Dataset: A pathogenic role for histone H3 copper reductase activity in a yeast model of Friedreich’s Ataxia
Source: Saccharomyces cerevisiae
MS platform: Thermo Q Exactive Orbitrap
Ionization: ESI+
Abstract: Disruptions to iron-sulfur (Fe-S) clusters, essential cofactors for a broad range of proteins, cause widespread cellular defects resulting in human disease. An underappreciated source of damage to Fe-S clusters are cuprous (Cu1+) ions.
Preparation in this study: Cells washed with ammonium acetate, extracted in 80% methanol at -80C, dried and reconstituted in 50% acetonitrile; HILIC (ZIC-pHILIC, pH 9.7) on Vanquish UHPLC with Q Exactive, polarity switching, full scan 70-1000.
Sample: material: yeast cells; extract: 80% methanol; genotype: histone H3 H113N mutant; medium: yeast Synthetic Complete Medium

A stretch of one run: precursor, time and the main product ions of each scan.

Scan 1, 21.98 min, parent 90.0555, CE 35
m/z 68.9154, Int. 3; m/z 70.0659, Int. 5;
m/z 72.0814, Int. 100; m/z 87.0486, Int. 3;
m/z 90.0553, Int. 19

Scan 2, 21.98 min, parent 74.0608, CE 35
m/z 54.0673, Int. 15; m/z 58.0658, Int. 100;
m/z 59.0137, Int. 16; m/z 66.0044, Int. 18

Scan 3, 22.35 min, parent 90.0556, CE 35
m/z 70.0659, Int. 8; m/z 72.0814, Int. 100;
m/z 74.0777, Int. 3; m/z 90.0555, Int. 20

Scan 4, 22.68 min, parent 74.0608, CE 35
m/z 58.0658, Int. 100

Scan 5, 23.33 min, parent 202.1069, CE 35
m/z 93.0435, Int. 51; m/z 138.0552, Int. 81;
m/z 141.0912, Int. 77; m/z 156.0775, Int. 49;
m/z 169.0868, Int. 100; m/z 187.0970, Int. 59

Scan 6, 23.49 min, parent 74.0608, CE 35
m/z 58.0661, Int. 100; m/z 62.8938, Int. 26

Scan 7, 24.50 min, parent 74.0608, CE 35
m/z 58.0662, Int. 100; m/z 66.9661, Int. 28

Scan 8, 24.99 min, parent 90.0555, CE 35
m/z 70.0658, Int. 4; m/z 71.9596, Int. 2;
m/z 72.0814, Int. 100; m/z 90.0554, Int. 16

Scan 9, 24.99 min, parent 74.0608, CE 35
m/z 58.0659, Int. 100; m/z 60.5410, Int. 18;
m/z 72.5116, Int. 22

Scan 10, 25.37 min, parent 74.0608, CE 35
m/z 57.1305, Int. 18; m/z 58.0659, Int. 100;
m/z 58.0685, Int. 19; m/z 71.1327, Int. 17

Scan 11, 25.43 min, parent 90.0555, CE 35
m/z 70.0659, Int. 4; m/z 72.0814, Int. 100;
m/z 74.0401, Int. 4; m/z 74.0873, Int. 2;
m/z 90.0555, Int. 14

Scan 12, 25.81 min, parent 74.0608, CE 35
m/z 56.9293, Int. 28; m/z 58.0660, Int. 100;
m/z 70.4078, Int. 31

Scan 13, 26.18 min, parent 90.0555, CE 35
m/z 70.0660, Int. 5; m/z 72.0814, Int. 100;
m/z 73.9697, Int. 2; m/z 90.0556, Int. 10

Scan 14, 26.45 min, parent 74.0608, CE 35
m/z 50.6738, Int. 25; m/z 54.7162, Int. 24;
m/z 58.0660, Int. 100; m/z 69.4478, Int. 26;
m/z 70.5098, Int. 27

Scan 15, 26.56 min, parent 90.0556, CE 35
m/z 70.0660, Int. 6; m/z 72.0814, Int. 100;
m/z 77.9775, Int. 2; m/z 90.0556, Int. 7

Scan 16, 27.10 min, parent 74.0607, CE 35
m/z 54.9068, Int. 30; m/z 58.0660, Int. 100;
m/z 67.4555, Int. 31; m/z 69.1050, Int. 35

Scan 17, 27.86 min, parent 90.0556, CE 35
m/z 70.0659, Int. 5; m/z 72.0814, Int. 100;
m/z 90.0555, Int. 7

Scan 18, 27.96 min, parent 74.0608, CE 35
m/z 55.9585, Int. 23; m/z 58.0659, Int. 100;
m/z 67.7892, Int. 27; m/z 67.9670, Int. 26
